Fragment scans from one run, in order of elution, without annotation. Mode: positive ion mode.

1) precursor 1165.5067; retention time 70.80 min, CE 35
583.3559: 100

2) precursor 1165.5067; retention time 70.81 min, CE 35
583.3472: 100

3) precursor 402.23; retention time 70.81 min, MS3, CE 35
388.1508: 11
387.2762: 74
386.1923: 7
385.2115: 19
384.2315: 40
375.3123: 11
374.2014: 100
373.4779: 16
372.2332: 10
366.3040: 16
360.2646: 9
359.2194: 6
358.3146: 31
357.4532: 10
356.3217: 8
344.3691: 14
343.2038: 28
342.2480: 13
329.3571: 7

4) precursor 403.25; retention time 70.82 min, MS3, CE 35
389.1926: 12
388.3300: 97
387.1992: 20
386.2103: 29
385.1109: 39
376.4396: 5
375.3083: 100
374.2995: 22
373.2841: 12
367.1383: 17
359.3947: 36
358.3188: 31
357.3087: 18
348.3064: 6
345.2796: 28
344.2592: 86
343.2550: 12
331.3703: 12
330.3723: 31
329.5197: 8

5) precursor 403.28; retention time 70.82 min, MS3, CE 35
389.1432: 10
388.2888: 81
387.5070: 15
386.3046: 21
385.2863: 40
376.3409: 8
375.2163: 100
374.1958: 12
373.3157: 9
367.3631: 11
361.3682: 5
359.2639: 43
358.2187: 10
357.3722: 10
345.3806: 18
344.3308: 55
343.2770: 16
331.3030: 6
330.3428: 6
328.2316: 4

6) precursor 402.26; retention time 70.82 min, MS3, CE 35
388.3863: 75
387.2963: 70
386.5596: 24
385.5477: 32
384.3315: 43
375.3356: 52
374.2300: 100
373.4472: 18
372.3901: 9
370.2347: 7
367.4180: 4
366.2888: 25
360.3656: 14
359.3827: 18
358.3802: 44
357.4260: 8
356.2771: 7
344.2768: 41
343.2688: 34
342.4706: 19
329.9847: 9
328.1294: 4
315.0890: 4
255.0616: 6

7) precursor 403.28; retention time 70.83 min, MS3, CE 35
389.2526: 21
388.2863: 77
387.1602: 14
386.2834: 18
385.2330: 27
376.2645: 22
375.2436: 100
374.2576: 8
373.3018: 12
367.2636: 19
361.4973: 10
360.3185: 11
359.3529: 47
358.3188: 12
357.2747: 13
345.2193: 21
344.2739: 41
343.3918: 13
331.2192: 5
330.3242: 10
326.2078: 6

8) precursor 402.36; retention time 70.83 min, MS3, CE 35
388.2545: 100
387.3212: 60
386.3514: 17
385.3449: 52
384.1756: 37
375.2418: 90
374.2661: 88
373.2739: 23
372.0573: 9
367.4081: 14
366.2843: 14
361.2572: 5
360.2777: 10
359.2013: 33
358.3081: 38
357.4044: 6
356.2995: 7
344.2486: 40
343.2731: 28
342.1829: 21
330.3685: 11
329.0552: 4

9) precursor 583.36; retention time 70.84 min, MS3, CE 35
568.2358: 7
566.4131: 10
565.3180: 34
555.4124: 26
547.4295: 6
539.5109: 13
523.4362: 5
521.3713: 8
511.3674: 5
510.3304: 9
404.3808: 4
403.3486: 8
402.2553: 100
384.3028: 9
374.2092: 6
366.3663: 7
342.2979: 5
304.2237: 16
280.2800: 4

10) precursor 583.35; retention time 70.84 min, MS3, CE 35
568.3829: 12
566.3261: 6
565.3526: 27
555.3685: 18
547.3149: 5
539.4203: 17
523.3292: 4
521.3693: 8
511.4586: 8
510.3493: 8
404.2780: 5
403.2730: 8
402.2922: 100
384.2897: 5
374.2790: 4
358.3354: 4
342.2377: 6
304.2810: 15
280.2532: 5

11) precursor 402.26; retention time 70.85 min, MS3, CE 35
388.5692: 10
387.3382: 70
385.9532: 18
385.3491: 5
384.6794: 33
375.4070: 10
374.1928: 100
360.3548: 18
358.2491: 37
357.5041: 32
343.3028: 50
342.4037: 21
341.0991: 8
332.4062: 6
329.1826: 11
230.9345: 6

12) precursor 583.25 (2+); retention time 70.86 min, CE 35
568.3095: 13
566.3675: 14
565.3610: 26
556.3836: 4
555.3234: 20
547.4072: 4
540.4291: 4
539.4247: 12
523.3721: 6
521.3393: 8
511.3749: 9
510.3438: 8
404.2999: 6
403.3203: 22
402.2496: 100
384.2103: 5
374.2454: 6
366.3472: 5
356.3032: 5
342.3376: 6
304.1856: 14
280.2073: 8

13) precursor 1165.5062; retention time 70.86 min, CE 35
583.3546: 100

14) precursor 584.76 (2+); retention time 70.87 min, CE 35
569.4159: 10
568.3508: 9
567.3259: 14
566.3713: 37
565.3638: 18
556.4075: 25
555.3545: 14
548.3437: 8
540.4324: 17
539.3649: 7
525.4290: 4
524.3325: 6
523.3505: 8
522.3797: 10
521.3068: 7
512.4910: 8
511.3539: 15
510.2372: 7
405.2675: 5
404.2836: 25
403.2712: 100
402.2516: 97
388.4091: 4
387.2968: 4
385.2266: 5
384.2021: 7
375.2499: 4
374.1553: 6
367.3607: 6
366.5037: 4
343.2614: 5
342.2745: 6
305.3610: 11
304.1421: 17
281.2327: 5
280.1584: 6

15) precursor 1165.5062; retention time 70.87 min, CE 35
583.3768: 100

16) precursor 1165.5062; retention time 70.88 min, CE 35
584.3549: 100
583.3817: 97

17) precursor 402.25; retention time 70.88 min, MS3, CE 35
388.3203: 11
387.3693: 65
386.7127: 8
385.2798: 19
384.2486: 33
375.2521: 8
374.2309: 100
372.1921: 10
366.1946: 15
360.2026: 17
359.3708: 8
358.3442: 31
356.3399: 6
344.3901: 11
343.2316: 20
342.2982: 16
329.1725: 9
328.2719: 5

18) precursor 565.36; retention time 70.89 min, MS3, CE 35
551.3308: 17
550.4282: 41
549.3159: 13
548.4140: 92
547.3974: 100
538.3372: 19
537.3737: 11
535.2103: 6
530.5445: 22
529.2662: 12
524.2757: 11
523.4473: 13
522.3692: 10
521.3026: 24
510.3154: 17
507.3851: 11
506.4942: 37
505.1649: 31
503.3848: 8
494.2653: 6
493.4253: 22
492.4400: 30
489.4446: 11
477.1321: 16
469.3453: 6
447.4129: 7
419.8419: 7
403.3918: 19
385.3198: 8
384.3770: 16
366.3299: 9
344.5099: 6
342.2563: 7
332.3815: 21
286.4956: 12
242.0654: 7

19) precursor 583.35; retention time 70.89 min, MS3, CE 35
568.2875: 15
566.2886: 4
565.3774: 31
555.3942: 24
539.4448: 13
521.4430: 8
510.3188: 15
403.3336: 6
402.2826: 100
384.2551: 7
374.3177: 7
366.3174: 7
358.3795: 5
356.3062: 4
304.1439: 15
280.2068: 6

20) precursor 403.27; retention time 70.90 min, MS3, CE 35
389.3091: 14
388.2513: 100
387.2520: 11
386.2867: 28
385.2680: 44
376.3833: 12
375.2198: 79
374.3653: 25
373.2052: 13
367.2028: 18
360.3517: 14
359.2668: 32
358.2971: 16
357.3957: 6
345.4106: 18
344.3298: 47
343.2393: 28
330.2744: 7

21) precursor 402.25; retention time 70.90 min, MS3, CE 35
388.3424: 34
387.3475: 55
386.4103: 25
385.3565: 27
384.2899: 29
375.2278: 30
374.1568: 100
372.1210: 7
366.3279: 12
360.3656: 9
359.3277: 10
358.2921: 37
357.2979: 6
356.3388: 9
344.2395: 28
343.1954: 24
342.2896: 12
330.3229: 6
329.2245: 5

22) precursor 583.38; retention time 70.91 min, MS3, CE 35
568.3662: 7
566.3306: 7
565.3396: 25
555.3690: 18
539.4260: 16
523.3456: 4
521.3804: 8
511.3904: 7
510.3199: 10
403.3083: 8
402.2691: 100
384.3033: 5
366.2189: 5
358.4059: 6
356.2805: 4
342.3798: 7
304.1552: 13
280.2805: 6

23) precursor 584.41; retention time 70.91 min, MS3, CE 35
569.3135: 18
567.9598: 9
566.3606: 35
556.4338: 23
555.0095: 6
540.2861: 13
522.3919: 13
512.3583: 34
511.1850: 25
404.8011: 11
404.1896: 8
403.3719: 100
402.2261: 15
387.4140: 13
385.6373: 7
346.2990: 7
343.4670: 4
336.2816: 25
320.3276: 7
307.0374: 13
281.4026: 8
258.1842: 11
237.2005: 8

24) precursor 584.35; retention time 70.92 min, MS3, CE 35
569.4254: 12
568.5923: 8
567.3265: 11
566.3893: 44
565.4002: 11
556.3502: 26
555.4411: 6
548.3204: 7
540.4423: 20
539.2672: 12
524.4645: 8
522.5167: 12
512.4172: 9
511.3626: 21
510.4286: 6
405.4203: 7
404.2778: 13
403.3066: 100
402.2494: 70
388.3035: 5
385.3361: 5
384.2692: 6
375.3268: 7
374.2501: 5
367.2773: 6
359.3105: 5
358.2782: 5
343.2994: 5
305.2041: 10
304.1990: 15
280.2644: 6

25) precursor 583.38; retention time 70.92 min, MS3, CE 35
569.3730: 7
568.3271: 12
567.5777: 5
566.3765: 32
565.3491: 32
556.3546: 16
555.3790: 18
540.3468: 11
539.3790: 12
524.3584: 6
522.4125: 7
521.3563: 9
511.3840: 24
510.3664: 9
418.2582: 5
404.4962: 8
403.2532: 66
402.2307: 100
384.2690: 6
374.2678: 8
366.2769: 8
358.3414: 8
357.3527: 6
356.4075: 6
343.1880: 5
342.1202: 6
305.2066: 7
304.1756: 21
280.1616: 7

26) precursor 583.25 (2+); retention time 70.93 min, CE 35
568.3779: 9
566.4049: 12
565.3585: 27
556.4037: 5
555.3726: 15
540.3959: 4
539.3550: 11
521.2883: 8
511.3672: 11
510.3252: 9
404.2540: 6
403.2767: 23
402.2642: 100
384.2205: 4
374.2458: 5
366.3441: 7
342.1611: 7
304.1429: 14
280.1099: 7

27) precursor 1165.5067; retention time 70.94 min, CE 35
583.3634: 100

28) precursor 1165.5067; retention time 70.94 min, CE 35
584.3394: 100
583.3665: 100

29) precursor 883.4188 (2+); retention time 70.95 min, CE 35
1766.9227: 8
1745.2482: 4
1741.8318: 100
1690.7185: 16
1258.2120: 5
1009.2556: 8
1008.4199: 11
794.5165: 11
607.3420: 5
585.3715: 7
583.5451: 5
406.2061: 4

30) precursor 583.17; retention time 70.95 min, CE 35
568.4017: 12
566.3186: 10
565.3962: 31
555.3936: 20
547.3914: 6
539.4083: 15
521.3723: 6
511.3320: 6
510.3290: 10
404.3161: 7
403.2598: 20
402.2297: 100
384.2107: 5
374.1957: 5
366.3028: 7
358.3048: 5
356.3115: 6
342.2469: 6
304.1436: 13
280.2333: 7

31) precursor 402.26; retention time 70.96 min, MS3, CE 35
388.2458: 17
387.3172: 100
386.3208: 9
385.2928: 21
384.2908: 53
374.2799: 100
373.4515: 6
372.2669: 4
366.2729: 30
360.2614: 6
359.2544: 9
358.2831: 43
356.3337: 8
344.2109: 11
343.3215: 38
342.2617: 29

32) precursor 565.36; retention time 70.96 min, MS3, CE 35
551.5615: 7
550.2951: 28
549.4467: 5
548.4285: 38
547.3557: 100
538.2067: 6
537.4210: 22
535.4422: 8
531.3800: 4
530.2757: 10
523.2879: 7
522.5598: 5
521.4830: 21
520.4059: 5
507.5209: 14
506.4034: 22
505.3864: 13
504.3235: 8
503.6795: 7
493.3226: 19
492.5135: 30
469.5880: 5
468.1404: 6
432.0463: 5
419.5285: 6
402.4249: 7
401.2825: 5
398.4478: 5
387.6090: 4
385.2420: 7
384.4085: 33
286.2997: 11
257.7591: 6
240.1180: 6

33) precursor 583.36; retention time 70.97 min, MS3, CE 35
568.4152: 11
566.3588: 8
565.3633: 30
555.4893: 18
547.3484: 6
539.4666: 16
523.3295: 4
521.3686: 7
511.3560: 10
510.3332: 9
404.4014: 5
403.3948: 7
402.2590: 100
387.2248: 5
384.2706: 4
374.2980: 7
366.3373: 6
356.2189: 5
342.2662: 5
304.1868: 13
280.1258: 5

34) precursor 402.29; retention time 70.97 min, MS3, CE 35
387.3333: 100
385.3770: 19
384.1817: 21
375.4127: 5
374.1590: 64
371.9812: 7
369.2576: 10
366.3238: 9
360.3902: 8
358.2962: 20
348.1137: 5
344.4512: 20
343.3040: 37
342.5619: 16
306.4278: 9
281.3329: 7

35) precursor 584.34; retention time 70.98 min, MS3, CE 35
569.2182: 5
567.3266: 31
566.4411: 56
557.6593: 7
556.4306: 23
555.4022: 18
548.2768: 26
540.3832: 16
538.6574: 6
537.3863: 7
524.2717: 17
522.3509: 7
512.5536: 5
511.3702: 14
493.4331: 9
417.4033: 7
416.3903: 6
415.2686: 10
404.3391: 14
403.2864: 100
402.3870: 62
389.0101: 5
388.2604: 16
386.2628: 7
375.3653: 19
367.2664: 6
359.1767: 4
343.9922: 6
342.2894: 5
320.5801: 13
304.4897: 13
297.1381: 6
291.2756: 7
281.3493: 9
267.9283: 5
215.9338: 6

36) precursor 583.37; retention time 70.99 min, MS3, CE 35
569.3409: 9
568.5241: 12
567.4315: 9
566.3283: 37
565.3148: 35
556.4582: 16
555.5074: 16
547.2072: 5
540.5407: 17
539.3825: 15
524.4767: 6
522.4303: 9
521.3926: 10
512.2944: 10
511.3196: 15
510.3376: 12
416.3524: 4
404.4053: 8
403.3852: 71
402.2441: 100
384.2883: 6
375.2881: 4
367.2552: 5
366.2181: 7
357.4822: 5
356.2013: 8
305.2349: 5
304.2153: 17
280.2171: 9

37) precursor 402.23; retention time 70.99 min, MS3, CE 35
388.3634: 5
387.2755: 73
386.3953: 5
385.1630: 15
384.2782: 36
375.0905: 5
374.2384: 100
373.2437: 8
372.2184: 9
366.2993: 9
360.3329: 8
359.3219: 9
358.2627: 29
357.2128: 8
356.2569: 14
344.2226: 11
343.2941: 23
342.1519: 15

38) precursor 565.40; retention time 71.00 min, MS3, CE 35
551.4689: 6
550.3970: 35
548.3482: 67
547.3636: 100
539.2425: 9
537.3997: 22
536.6025: 6
535.3880: 6
529.5540: 11
523.3895: 9
522.4249: 10
521.3500: 9
520.3038: 4
519.5248: 5
507.3464: 9
506.4105: 21
505.3546: 23
503.4656: 8
494.6435: 5
493.3660: 14
492.5226: 15
491.6185: 7
477.4420: 18
443.3256: 6
420.3618: 4
419.5363: 10
416.2164: 5
405.5464: 5
403.1590: 8
402.3792: 7
401.2961: 5
398.3194: 4
385.2672: 12
384.2988: 10
342.2015: 6

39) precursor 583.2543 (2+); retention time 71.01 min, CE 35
568.3134: 11
566.4027: 11
565.3800: 28
556.4358: 7
555.4451: 17
547.4074: 5
539.4293: 12
521.3600: 7
511.4449: 8
510.4168: 9
404.3799: 5
403.2537: 21
402.2804: 100
384.2385: 5
374.3281: 4
366.2538: 6
342.3565: 5
304.2612: 13
280.2538: 6

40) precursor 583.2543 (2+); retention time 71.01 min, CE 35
569.4517: 4
568.3747: 11
567.3856: 4
566.3859: 20
565.3162: 28
556.3592: 7
555.3881: 18
547.4405: 4
540.3898: 6
539.3826: 12
521.3958: 7
511.3448: 10
510.3567: 8
404.3449: 7
403.2899: 37
402.2828: 100
387.2471: 4
384.2671: 7
374.5847: 4
366.3248: 6
358.3260: 5
356.2430: 5
342.2022: 5
304.1776: 14
280.2411: 7

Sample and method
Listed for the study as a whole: food metagenome, blank sample
Acquired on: LTQ-FT (Thermo Fisher Scientific)
This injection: organism: food metagenome; food: Pork sausage Vienna
Data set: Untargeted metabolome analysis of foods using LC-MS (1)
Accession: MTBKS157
